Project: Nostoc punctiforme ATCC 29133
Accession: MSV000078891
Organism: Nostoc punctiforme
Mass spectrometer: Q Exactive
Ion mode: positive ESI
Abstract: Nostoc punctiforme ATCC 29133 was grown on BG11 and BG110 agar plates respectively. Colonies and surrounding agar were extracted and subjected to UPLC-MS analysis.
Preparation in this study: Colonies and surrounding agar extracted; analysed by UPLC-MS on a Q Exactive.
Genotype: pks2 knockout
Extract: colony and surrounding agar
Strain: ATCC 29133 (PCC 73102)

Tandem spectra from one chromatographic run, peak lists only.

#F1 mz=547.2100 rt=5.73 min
strong (>30%): 101.0603 547.2113
medium (5-30%): 81.0343 109.0287 111.0444 141.0548 155.0702 157.0838 173.0809 187.0972 413.2657 485.3589
weak (<5%): 99.0445 147.0645

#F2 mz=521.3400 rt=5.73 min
strong (>30%): 485.3589 486.3623
medium (5-30%): 102.0922 334.1972 348.2132
weak (<5%): 101.0606 504.2231

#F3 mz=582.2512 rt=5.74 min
strong (>30%): 198.0876 217.0935
medium (5-30%): 92.0414 101.0603 122.0819 126.8552 140.0684 199.0914 200.0668 216.0984 228.1718 321.0860 332.0196

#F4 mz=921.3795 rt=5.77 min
strong (>30%): 463.1789 481.1895
medium (5-30%): 464.1822 482.1924

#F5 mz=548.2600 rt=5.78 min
strong (>30%): 101.0603 141.0549 155.0706 173.0811 485.3599
medium (5-30%): 81.0343 99.0448 109.0289 111.0444 157.0840 187.0965 463.1786 481.1877 486.3639

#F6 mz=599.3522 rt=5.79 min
strong (>30%): 140.0683 485.3590 486.3617
medium (5-30%): 102.0918 159.0767
weak (<5%): 141.0718

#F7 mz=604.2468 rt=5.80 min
strong (>30%): 238.0936
medium (5-30%): 220.0831 239.0967

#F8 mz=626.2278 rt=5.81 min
strong (>30%): 626.2285
medium (5-30%): 260.0756
weak (<5%): 81.0341 101.0602 113.0463 173.0818 227.0772 320.9826 363.6791 389.1406 422.1292 463.1774 481.1911

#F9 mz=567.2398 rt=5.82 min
strong (>30%): 183.0768 201.0872
medium (5-30%): 101.0602 127.0734 141.0549 169.0609 173.0813 202.0912 481.1898 482.1938
weak (<5%): 184.0796

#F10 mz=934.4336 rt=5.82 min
strong (>30%): 101.0603 141.0548 155.0706 173.0811 187.0967 463.1786 495.2060
medium (5-30%): 75.0448 81.0342 95.0498 111.0442 174.0846 191.0925 205.1076

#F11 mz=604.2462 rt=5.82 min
strong (>30%): 240.1094 241.1124
medium (5-30%): 196.0831 197.0871 222.0995 242.1133

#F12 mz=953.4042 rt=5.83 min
strong (>30%): 481.1901 495.2052
medium (5-30%): 463.1795 482.1932 496.2057
